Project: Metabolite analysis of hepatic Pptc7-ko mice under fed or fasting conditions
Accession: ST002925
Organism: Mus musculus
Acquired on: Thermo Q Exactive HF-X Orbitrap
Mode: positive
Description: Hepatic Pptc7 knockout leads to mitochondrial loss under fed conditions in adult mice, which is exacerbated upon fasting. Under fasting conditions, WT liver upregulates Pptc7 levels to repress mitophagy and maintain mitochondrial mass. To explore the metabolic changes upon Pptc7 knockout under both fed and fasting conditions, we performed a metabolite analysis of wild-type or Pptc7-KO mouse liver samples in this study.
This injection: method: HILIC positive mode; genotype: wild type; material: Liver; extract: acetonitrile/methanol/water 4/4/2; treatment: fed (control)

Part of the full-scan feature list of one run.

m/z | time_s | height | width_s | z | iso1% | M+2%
860.6162 | 440 | 1.7e6 | 3 | 1 | 72 | -
872.5567 | 440 | 1.5e6 | 3 | 1 | 48 | -
818.6049 | 440 | 1.3e6 | 3 | 1 | 48 | -
848.6124 | 440 | 1.2e6 | 3 | 1 | 61 | -
941.5568 | 440 | 5.7e5 | 2 | - | - | -
841.5565 | 440 | 5.7e5 | 2 | - | - | -
420.3092 | 440 | 5.6e5 | 7 | - | - | -
435.7694 | 440 | 3.9e5 | 2 | - | - | -
882.5994 | 440 | 3.5e5 | 2 | - | - | -
816.5889 | 440 | 3.3e5 | 3 | - | - | -
474.3573 | 440 | 3.3e5 | 12 | - | - | -
395.2983 | 440 | 2.6e5 | 6 | - | - | -
766.5737 | 441 | 1.6e6 | 3 | 1 | 54 | -
824.6171 | 441 | 1.1e6 | 3 | 1 | 59 | -
842.5644 | 441 | 9.3e5 | 3 | 1 | 77 | -
820.6207 | 441 | 6.3e5 | 5 | 1 | 53 | -
846.5963 | 441 | 4.8e5 | 3 | - | - | -
915.5399 | 441 | 3.0e5 | 9 | - | - | -
914.5793 | 441 | 2.9e5 | 3 | - | - | -
818.5652 | 442 | 1.9e6 | 4 | 1 | 59 | -
838.6300 | 442 | 8.8e5 | 5 | 1 | 42 | -
831.0673 | 442 | 5.7e5 | 3 | - | - | -
832.0730 | 442 | 5.3e5 | 2 | - | - | -
794.6049 | 442 | 2.1e6 | 3 | 1 | 65 | 27
792.5889 | 442 | 1.6e6 | 3 | 1 | 38 | -
848.5554 | 442 | 1.4e6 | 4 | 1 | 55 | -
829.0522 | 442 | 8.1e5 | 3 | - | - | -
904.5349 | 442 | 8.0e5 | 3 | 1 | 64 | -
820.0701 | 442 | 4.4e5 | 3 | - | - | -
817.5538 | 443 | 1.4e6 | 3 | 2 | 66 | -
826.5351 | 443 | 1.4e6 | 4 | 1 | 45 | -
910.5510 | 443 | 1.0e6 | 5 | 1 | 62 | -
422.7616 | 443 | 8.2e5 | 4 | 2 | 60 | -
814.5443 | 443 | 7.9e5 | 3 | - | - | -
864.6219 | 443 | 7.3e5 | 4 | 1 | 40 | -
923.5087 | 443 | 5.2e5 | 3 | - | - | -
792.5531 | 443 | 2.9e6 | 3 | - | - | -
768.5899 | 443 | 2.6e6 | 3 | 1 | 31 | -
802.5365 | 443 | 2.4e6 | 4 | 1 | 60 | -
793.5564 | 443 | 2.3e6 | 3 | - | - | -
816.5493 | 443 | 1.4e6 | 2 | - | - | -
886.5526 | 443 | 1.3e6 | 3 | 1 | 67 | 68
806.0561 | 443 | 1.3e6 | 3 | - | - | -
880.5365 | 443 | 1.1e6 | 4 | 1 | 35 | -
840.6204 | 443 | 9.9e5 | 3 | - | - | -
794.0613 | 443 | 8.8e5 | 5 | - | - | -
813.5457 | 443 | 8.7e5 | 3 | - | - | -
823.5322 | 443 | 7.1e5 | 4 | - | - | -
805.0514 | 443 | 5.9e5 | 5 | - | - | -
899.5053 | 443 | 5.3e5 | 5 | - | - | -
801.5442 | 443 | 4.6e5 | 8 | - | - | -
335.2690 | 444 | 2.6e6 | 8 | 1 | 20 | -
768.5530 | 444 | 2.0e6 | 3 | - | - | -
410.7612 | 444 | 9.9e5 | 3 | 2 | 67 | -
865.5685 | 444 | 4.0e5 | 6 | - | - | -
137.1074 | 444 | 3.6e5 | 2 | - | - | -
824.5546 | 445 | 2.6e6 | 2 | 1 | 35 | -
822.5361 | 445 | 2.1e6 | 3 | - | - | -
794.5660 | 445 | 1.9e6 | 5 | 2 | 49 | -
800.6168 | 445 | 1.6e6 | 3 | 1 | 53 | -
798.5976 | 445 | 7.7e5 | 5 | - | - | -
793.0545 | 445 | 7.0e5 | 2 | - | - | -
807.0647 | 445 | 5.3e5 | 4 | - | - | -
783.0625 | 445 | 4.6e5 | 4 | - | - | -
794.5055 | 446 | 9.9e5 | 4 | - | - | -
817.6249 | 446 | 9.7e5 | 4 | - | - | -
864.5651 | 446 | 9.1e5 | 7 | - | - | -
773.5503 | 446 | 8.7e5 | 2 | - | - | -
776.5198 | 446 | 5.8e5 | 4 | - | - | -
944.5569 | 446 | 4.5e5 | 5 | - | - | -
789.5441 | 446 | 4.0e5 | 4 | - | - | -
860.5394 | 446 | 3.9e5 | 5 | - | - | -
866.5720 | 446 | 3.4e5 | 5 | - | - | -
398.7616 | 447 | 2.4e6 | 4 | 2 | 45 | -
769.5570 | 447 | 2.1e6 | 4 | 2 | 77 | -
777.5411 | 447 | 1.7e6 | 2 | 2 | 65 | -
779.0507 | 447 | 8.4e5 | 2 | - | - | -
811.0568 | 447 | 4.9e5 | 2 | - | - | -
874.5066 | 447 | 4.5e5 | 4 | - | - | -
769.0487 | 447 | 4.0e5 | 4 | - | - | -
781.0524 | 447 | 2.8e6 | 4 | 1 | 50 | -
856.5389 | 447 | 1.9e6 | 4 | 1 | 54 | -
816.6213 | 447 | 1.8e6 | 5 | - | - | -
840.5616 | 447 | 1.5e6 | 4 | 1 | 59 | 34
875.5076 | 447 | 1.2e6 | 4 | 1 | 58 | 24
771.0616 | 447 | 1.0e6 | 4 | - | - | -
774.5618 | 447 | 1.0e6 | 3 | 1 | 51 | -
746.6057 | 447 | 9.6e5 | 3 | 1 | 42 | -
938.5403 | 447 | 6.6e5 | 4 | 1 | 60 | -
878.5252 | 447 | 5.7e5 | 4 | - | - | -
881.5004 | 447 | 5.4e5 | 4 | - | - | -
818.6306 | 447 | 5.1e5 | 4 | - | - | -
776.5772 | 447 | 4.8e5 | 2 | - | - | -
922.5600 | 447 | 4.6e5 | 3 | 1 | 82 | -
729.5244 | 447 | 3.8e5 | 5 | - | - | -
752.5210 | 448 | 2.1e6 | 3 | 1 | 34 | -
865.5275 | 448 | 2.0e6 | 4 | 1 | 52 | 24
837.5461 | 448 | 1.4e6 | 9 | - | - | -
766.5334 | 448 | 1.1e6 | 2 | 1 | 66 | -
323.0398 | 448 | 4.5e5 | 10 | - | - | -
124.0243 | 448 | 4.0e5 | 39 | - | - | -
183.0615 | 448 | 4.0e5 | 36 | - | - | -
140.0018 | 449 | 2.1e6 | 38 | - | - | -
241.0255 | 449 | 1.1e6 | 20 | - | - | -
402.3483 | 449 | 1.0e6 | 5 | - | - | -
420.3089 | 449 | 6.8e5 | 5 | - | - | -
139.0179 | 449 | 6.0e5 | 36 | - | - | -
158.9723 | 449 | 5.3e5 | 20 | - | - | -
720.5902 | 449 | 4.4e5 | 2 | - | - | -
364.0164 | 449 | 4.0e5 | 7 | - | - | -
358.2951 | 449 | 3.9e5 | 6 | - | - | -
139.9879 | 449 | 3.8e5 | 5 | - | - | -
704.5219 | 449 | 3.5e5 | 2 | - | - | -
404.9934 | 449 | 2.7e5 | 5 | - | - | -
438.3213 | 449 | 2.6e5 | 5 | - | - | -
422.3249 | 449 | 2.5e6 | 5 | - | - | -
394.2944 | 449 | 1.2e6 | 7 | 1 | 29 | -
363.9549 | 449 | 8.3e5 | 6 | - | - | -
728.5219 | 449 | 6.7e5 | 5 | - | - | -
834.5266 | 449 | 5.1e5 | 7 | 1 | 45 | -
720.5530 | 449 | 4.9e5 | 3 | - | - | -
206.0275 | 449 | 4.7e5 | 10 | - | - | -
357.9879 | 449 | 3.0e5 | 7 | - | - | -
836.5438 | 450 | 2.8e6 | 7 | - | - | -
396.3108 | 450 | 2.7e6 | 6 | 1 | 26 | -
382.2950 | 450 | 2.1e6 | 5 | 1 | 24 | -
706.5380 | 450 | 1.9e6 | 3 | 1 | 46 | -
812.5440 | 450 | 1.7e6 | 9 | 1 | 51 | 20
808.5140 | 450 | 1.2e6 | 5 | 1 | 47 | 24
304.0079 | 450 | 8.5e5 | 7 | - | - | -
813.6837 | 450 | 8.0e5 | 12 | - | - | -
701.4096 | 450 | 7.1e5 | 5 | 1 | 41 | -
280.9541 | 450 | 7.1e5 | 7 | - | - | -
838.5517 | 450 | 7.0e5 | 9 | 1 | 36 | -
329.0071 | 450 | 6.4e5 | 6 | - | - | -
263.0315 | 450 | 5.2e5 | 10 | - | - | -
146.9803 | 450 | 4.5e5 | 25 | - | - | -
199.0390 | 450 | 4.4e5 | 39 | - | - | -
339.0176 | 450 | 4.2e5 | 6 | - | - | -
420.9703 | 450 | 4.2e5 | 5 | - | - | -
453.1675 | 450 | 3.8e5 | 9 | - | - | -
297.9910 | 450 | 3.7e5 | 8 | - | - | -
726.4626 | 450 | 3.2e5 | 5 | - | - | -
297.9259 | 450 | 3.1e5 | 6 | - | - | -
268.9984 | 450 | 2.9e6 | 10 | - | - | -
200.9966 | 450 | 2.6e6 | 19 | 1 | 4 | 14
206.0775 | 450 | 2.5e6 | 37 | 1 | 11 | 15
344.9844 | 450 | 1.8e6 | 7 | 1 | 8 | -
685.4358 | 450 | 1.6e6 | 16 | 1 | 50 | -
247.0039 | 450 | 1.4e6 | 7 | 1 | 14 | 15
281.9519 | 450 | 1.4e6 | 7 | - | - | -
240.9755 | 450 | 7.6e5 | 13 | - | - | -
180.9783 | 450 | 6.9e5 | 10 | - | - | -
284.9723 | 450 | 6.8e5 | 20 | - | - | -
386.3265 | 450 | 6.3e5 | 7 | 1 | 25 | -
858.5228 | 450 | 6.1e5 | 6 | 1 | 46 | -
750.5225 | 450 | 5.9e5 | 5 | 1 | 52 | -
784.5154 | 450 | 5.6e5 | 8 | - | - | -
185.0213 | 450 | 5.3e5 | 38 | - | - | -
240.1018 | 450 | 4.6e5 | 8 | - | - | -
426.9874 | 450 | 4.5e5 | 6 | - | - | -
240.0277 | 450 | 4.4e5 | 15 | - | - | -
100.1125 | 450 | 4.0e5 | 25 | - | - | -
379.9939 | 450 | 3.9e5 | 8 | - | - | -
278.9554 | 450 | 3.7e5 | 13 | - | - | -
302.1962 | 450 | 3.2e5 | 5 | - | - | -
377.2630 | 450 | 3.0e5 | 16 | - | - | -
234.1964 | 450 | 3.0e5 | 14 | - | - | -
140.9857 | 450 | 2.9e5 | 21 | - | - | -
338.9674 | 450 | 2.8e5 | 7 | - | - | -
418.2925 | 450 | 2.8e5 | 4 | - | - | -
262.9816 | 451 | 3.0e6 | 8 | 1 | 6 | -
398.2415 | 451 | 5.2e5 | 32 | - | - | -
170.1288 | 451 | 4.4e5 | 9 | - | - | -
228.0218 | 451 | 3.1e5 | 8 | - | - | -
360.9583 | 451 | 2.6e5 | 7 | - | - | -
129.1024 | 452 | 1.1e6 | 12 | - | - | -
392.2775 | 452 | 4.8e5 | 7 | - | - | -
130.1228 | 452 | 3.6e5 | 14 | - | - | -
116.0709 | 452 | 8.6e5 | 5 | - | - | -
437.1935 | 452 | 4.7e5 | 16 | 1 | 28 | -
266.1242 | 453 | 5.2e5 | 3 | - | - | -
118.1229 | 453 | 1.3e6 | 7 | - | - | -
144.9822 | 454 | 8.0e5 | 24 | - | - | -
120.9665 | 454 | 6.7e5 | 21 | - | - | -
100.0874 | 454 | 4.3e5 | 13 | - | - | -
368.2794 | 455 | 1.1e6 | 14 | 1 | 28 | -
265.1581 | 455 | 2.6e5 | 3 | - | - | -
389.0105 | 456 | 6.0e5 | 13 | - | - | -
284.0038 | 456 | 3.5e5 | 11 | - | - | -
325.9781 | 456 | 3.3e5 | 13 | - | - | -
152.0567 | 456 | 2.9e5 | 7 | - | - | -
227.0769 | 457 | 9.6e5 | 3 | - | - | -
481.2256 | 457 | 6.0e5 | 3 | - | - | -
112.0873 | 458 | 5.3e5 | 15 | - | - | -
274.1834 | 458 | 3.1e5 | 4 | - | - | -
209.0271 | 458 | 2.9e5 | 9 | - | - | -
344.2794 | 459 | 2.4e6 | 7 | 1 | 20 | -
107.9672 | 459 | 1.2e6 | 19 | - | - | -
155.1179 | 459 | 5.6e5 | 5 | - | - | -
115.1233 | 459 | 4.5e5 | 25 | - | - | -
266.0311 | 460 | 2.8e6 | 8 | 1 | 8 | -
275.0477 | 460 | 2.8e6 | 6 | 1 | 9 | -
164.9925 | 460 | 2.5e6 | 8 | 1 | 5 | 8
250.0536 | 460 | 1.7e6 | 8 | 1 | 15 | 13
351.0337 | 460 | 1.4e6 | 7 | 1 | 13 | -
310.0571 | 460 | 1.0e6 | 7 | 1 | 10 | -
247.1665 | 460 | 9.1e5 | 25 | - | - | -
342.2638 | 460 | 7.5e5 | 11 | 1 | 21 | -
285.0016 | 460 | 6.9e5 | 10 | - | - | -
477.0631 | 460 | 5.2e5 | 5 | - | - | -
395.0599 | 460 | 4.8e5 | 6 | - | - | -
225.0047 | 460 | 4.6e5 | 10 | - | - | -
294.0797 | 460 | 4.4e5 | 6 | - | - | -
379.0826 | 460 | 3.5e5 | 6 | - | - | -
370.0043 | 460 | 3.5e5 | 7 | - | - | -
291.0215 | 460 | 3.4e5 | 7 | - | - | -
401.0770 | 460 | 3.3e5 | 6 | - | - | -
328.0296 | 460 | 2.8e5 | 7 | - | - | -
231.0216 | 460 | 3.3e6 | 10 | 1 | 6 | -
190.0451 | 460 | 3.1e6 | 8 | 1 | 6 | -
307.0076 | 460 | 1.4e6 | 12 | - | - | -
313.0245 | 460 | 1.1e6 | 10 | 1 | 11 | -
357.0507 | 460 | 8.7e5 | 7 | 1 | 12 | -
335.0562 | 460 | 6.9e5 | 8 | 1 | 23 | -
665.4604 | 460 | 6.8e5 | 37 | 1 | 14 | -
233.9961 | 460 | 6.1e5 | 9 | - | - | -
433.0369 | 460 | 6.0e5 | 8 | - | - | -
291.0302 | 460 | 6.0e5 | 11 | 1 | 19 | -
461.0856 | 460 | 3.4e5 | 6 | - | - | -
526.2931 | 461 | 7.9e5 | 4 | 1 | 26 | -
396.3108 | 461 | 7.7e5 | 3 | - | - | -
143.1179 | 461 | 7.6e5 | 13 | - | - | -
246.9956 | 461 | 5.5e5 | 10 | - | - | -
140.0682 | 461 | 3.4e5 | 10 | - | - | -
335.2692 | 462 | 1.0e6 | 7 | - | - | -
680.4800 | 462 | 8.6e5 | 35 | - | - | -
502.2933 | 462 | 7.0e5 | 4 | 1 | 29 | -
472.3425 | 462 | 6.7e5 | 3 | 1 | 38 | -
196.1445 | 462 | 6.7e5 | 5 | - | - | -
236.1757 | 462 | 5.8e5 | 11 | - | - | -
123.9409 | 462 | 3.3e5 | 30 | - | - | -
476.3732 | 462 | 5.9e5 | 4 | 1 | 25 | -
249.1809 | 462 | 2.9e5 | 4 | - | - | -
470.3243 | 463 | 7.0e5 | 3 | 1 | 35 | -
179.0353 | 463 | 4.0e5 | 11 | - | - | -
454.3893 | 464 | 3.4e6 | 3 | 1 | 30 | -
104.1074 | 464 | 3.0e6 | 12 | - | - | -
79.9903 | 464 | 6.4e5 | 33 | - | - | -
351.0012 | 464 | 4.1e5 | 8 | - | - | -
146.1176 | 464 | 4.0e5 | 17 | - | - | -
271.9729 | 464 | 3.7e5 | 20 | - | - | -
111.0920 | 464 | 1.8e6 | 9 | 1 | 8 | -
124.0871 | 464 | 8.8e5 | 16 | - | - | -
474.3570 | 464 | 5.3e5 | 4 | - | - | -
820.5993 | 464 | 4.2e5 | 5 | 1 | 57 | -
105.9960 | 464 | 2.7e5 | 18 | - | - | -
440.3732 | 465 | 6.3e5 | 3 | 1 | 33 | -
374.9951 | 465 | 5.1e5 | 5 | - | - | -
442.3888 | 465 | 4.0e5 | 2 | - | - | -
468.3091 | 465 | 2.8e5 | 2 | - | - | -
123.1171 | 465 | 2.6e5 | 4 | - | - | -
277.0144 | 465 | 2.6e5 | 12 | - | - | -
473.2647 | 466 | 2.8e6 | 24 | 1 | 27 | -
450.3581 | 466 | 2.7e6 | 4 | 1 | 35 | -
112.0509 | 466 | 1.6e6 | 6 | - | - | -
244.0928 | 466 | 1.1e6 | 7 | - | - | -
292.9919 | 466 | 6.1e5 | 10 | - | - | -
302.1457 | 466 | 4.8e5 | 5 | - | - | -
478.2931 | 466 | 4.0e5 | 4 | - | - | -
87.0922 | 466 | 3.8e5 | 5 | - | - | -
440.3366 | 466 | 1.7e6 | 4 | 1 | 32 | -
252.0154 | 466 | 1.2e6 | 8 | - | - | -
236.0379 | 466 | 9.0e5 | 10 | - | - | -
266.0747 | 466 | 8.9e5 | 7 | - | - | -
389.2658 | 466 | 6.6e5 | 3 | - | - | -
224.1254 | 466 | 6.3e5 | 6 | - | - | -
125.1075 | 466 | 5.5e5 | 25 | - | - | -
139.1230 | 466 | 4.9e5 | 53 | - | - | -
464.3134 | 466 | 4.8e5 | 3 | - | - | -
244.2635 | 466 | 3.9e5 | 53 | - | - | -
530.3428 | 466 | 3.6e5 | 2 | - | - | -
141.1386 | 466 | 2.6e5 | 7 | - | - | -
845.5286 | 466 | 2.6e5 | 9 | - | - | -
253.2386 | 466 | 2.6e5 | 13 | - | - | -
166.0723 | 467 | 3.1e6 | 8 | 1 | 7 | -
188.0543 | 467 | 2.4e6 | 9 | 1 | 7 | -
387.2503 | 467 | 5.3e5 | 3 | - | - | -
256.2998 | 467 | 4.4e5 | 43 | - | - | -
211.0123 | 467 | 3.6e5 | 31 | - | - | -
302.3054 | 467 | 3.5e5 | 10 | - | - | -
231.1703 | 467 | 3.5e5 | 5 | - | - | -
444.3090 | 467 | 3.3e5 | 4 | - | - | -
248.1683 | 467 | 3.2e5 | 3 | - | - | -
708.5118 | 467 | 3.2e5 | 9 | - | - | -
405.0054 | 467 | 2.6e5 | 7 | - | - | -
412.3420 | 467 | 2.9e6 | 3 | 1 | 26 | -
150.9768 | 467 | 1.8e6 | 7 | - | - | -
74.0971 | 467 | 9.8e5 | 6 | - | - | -
342.2636 | 467 | 8.1e5 | 5 | - | - | -
323.0024 | 467 | 7.0e5 | 7 | - | - | -
168.1495 | 467 | 5.4e5 | 21 | - | - | -
462.2976 | 467 | 3.3e5 | 3 | - | - | -
195.0114 | 467 | 2.7e5 | 9 | - | - | -
137.1074 | 467 | 2.7e5 | 23 | - | - | -
247.0165 | 468 | 1.2e6 | 6 | - | - | -
438.3207 | 468 | 6.8e5 | 4 | 1 | 34 | -
438.2981 | 468 | 4.9e5 | 3 | - | - | -
410.3265 | 468 | 3.9e5 | 4 | - | - | -
188.1757 | 468 | 3.5e5 | 25 | - | - | -
219.9805 | 468 | 3.3e5 | 7 | - | - | -
301.9834 | 468 | 3.0e5 | 7 | - | - | -
156.0421 | 468 | 3.0e5 | 10 | - | - | -
892.5633 | 468 | 2.7e5 | 5 | - | - | -
420.3093 | 468 | 3.0e6 | 3 | 1 | 27 | -
526.2927 | 468 | 2.3e6 | 3 | 1 | 27 | -
167.1543 | 468 | 1.1e6 | 46 | - | - | -
307.0248 | 468 | 3.9e5 | 7 | - | - | -
341.2686 | 468 | 3.8e5 | 2 | - | - | -
548.2747 | 468 | 3.5e5 | 3 | - | - | -
176.0294 | 469 | 3.1e6 | 7 | 1 | 8 | -
316.2481 | 469 | 2.2e6 | 5 | 1 | 21 | -
811.6686 | 469 | 1.3e6 | 4 | 1 | 75 | -
835.6655 | 469 | 1.1e6 | 3 | 1 | 57 | -
384.3118 | 469 | 9.7e5 | 4 | - | - | -
256.1039 | 469 | 5.4e5 | 7 | - | - | -
130.1591 | 469 | 4.7e5 | 40 | - | - | -
833.6498 | 469 | 3.0e5 | 3 | 1 | 42 | -
464.3357 | 469 | 2.7e5 | 7 | - | - | -
502.2926 | 469 | 1.8e6 | 3 | 1 | 26 | -
329.0194 | 469 | 6.8e5 | 7 | - | - | -
799.6684 | 469 | 5.7e5 | 3 | 1 | 47 | -
345.2828 | 469 | 5.6e5 | 5 | - | - | -
524.2751 | 469 | 3.3e5 | 3 | - | - | -
366.3366 | 469 | 2.9e5 | 19 | - | - | -
84.0643 | 469 | 2.6e5 | 95 | - | - | -
568.3399 | 470 | 2.5e6 | 7 | 1 | 35 | 8
358.2952 | 470 | 2.2e6 | 3 | 1 | 28 | -
787.6680 | 470 | 1.1e6 | 3 | 1 | 44 | -
314.2324 | 470 | 1.1e6 | 5 | 1 | 22 | -
217.0059 | 470 | 1.1e6 | 9 | - | - | -
356.2793 | 470 | 8.9e5 | 5 | 1 | 22 | -
785.6527 | 470 | 8.2e5 | 3 | 1 | 54 | -
418.2927 | 470 | 6.3e5 | 3 | - | - | -
590.3216 | 470 | 5.8e5 | 7 | 1 | 34 | -
404.2769 | 470 | 5.6e5 | 3 | - | - | -
225.2073 | 470 | 4.8e5 | 29 | - | - | -
318.3002 | 470 | 4.4e5 | 34 | - | - | -
681.4838 | 470 | 4.1e5 | 34 | - | - | -
468.3684 | 470 | 4.0e5 | 5 | - | - | -
470.3843 | 470 | 4.0e5 | 5 | - | - | -
113.1076 | 470 | 3.4e5 | 52 | - | - | -
314.9828 | 470 | 2.8e5 | 5 | - | - | -
809.6509 | 470 | 2.8e5 | 3 | 1 | 51 | -
630.3358 | 470 | 2.8e5 | 6 | - | - | -
910.5533 | 470 | 2.8e5 | 17 | - | - | -
392.2780 | 470 | 2.3e6 | 3 | - | - | -
107.9672 | 470 | 1.1e6 | 13 | - | - | -
299.0090 | 470 | 8.8e5 | 10 | - | - | -
759.6348 | 470 | 2.9e5 | 5 | - | - | -
482.3242 | 471 | 2.0e6 | 4 | 1 | 27 | -
165.0555 | 471 | 1.0e6 | 5 | - | - | -
480.3086 | 472 | 1.4e6 | 3 | 1 | 25 | -
566.3217 | 472 | 1.0e6 | 10 | 1 | 31 | -
504.3066 | 472 | 3.8e5 | 4 | - | - | -
191.0815 | 472 | 2.9e5 | 4 | - | - | -
194.1652 | 472 | 2.7e5 | 12 | - | - | -
729.5893 | 472 | 2.6e5 | 3 | - | - | -
442.3527 | 472 | 1.8e6 | 7 | 1 | 33 | -
214.0743 | 472 | 1.4e6 | 6 | - | - | -
731.6059 | 472 | 8.8e5 | 4 | 1 | 40 | -
434.3124 | 472 | 6.8e5 | 24 | - | - | -
390.2611 | 472 | 5.2e5 | 3 | - | - | -
172.1695 | 472 | 4.4e5 | 10 | - | - | -
152.1070 | 472 | 4.4e5 | 6 | - | - | -
236.0563 | 472 | 4.2e5 | 6 | - | - | -
199.1805 | 472 | 3.6e5 | 5 | - | - | -
444.3690 | 472 | 3.4e5 | 7 | - | - | -
538.3868 | 472 | 2.6e5 | 5 | - | - | -
500.2753 | 472 | 2.5e5 | 5 | - | - | -
478.2928 | 473 | 9.8e5 | 3 | 1 | 31 | -
202.9692 | 473 | 9.7e5 | 10 | - | - | -
546.3534 | 473 | 2.5e6 | 10 | 1 | 30 | 5
725.5567 | 473 | 2.5e6 | 4 | 1 | 44 | 12
701.5591 | 473 | 6.3e5 | 3 | 1 | 41 | -
287.9925 | 473 | 4.0e5 | 5 | - | - | -
218.9890 | 473 | 3.9e5 | 5 | - | - | -
100.0874 | 473 | 3.8e5 | 9 | - | - | -
241.0495 | 473 | 3.1e5 | 35 | - | - | -
85.0766 | 473 | 2.8e5 | 4 | - | - | -
203.0151 | 474 | 1.8e6 | 6 | 1 | 6 | -
438.3211 | 474 | 1.1e6 | 3 | 1 | 26 | -
476.2750 | 474 | 8.6e5 | 4 | 1 | 20 | -
510.3555 | 474 | 6.9e5 | 11 | - | - | -
146.1175 | 474 | 6.0e5 | 5 | - | - | -
285.0181 | 474 | 2.9e5 | 5 | - | - | -
156.0422 | 474 | 2.8e5 | 4 | - | - | -
147.0222 | 474 | 2.6e5 | 11 | - | - | -
689.5591 | 475 | 7.1e5 | 3 | 1 | 38 | -
542.3219 | 475 | 3.2e6 | 12 | 1 | 29 | -
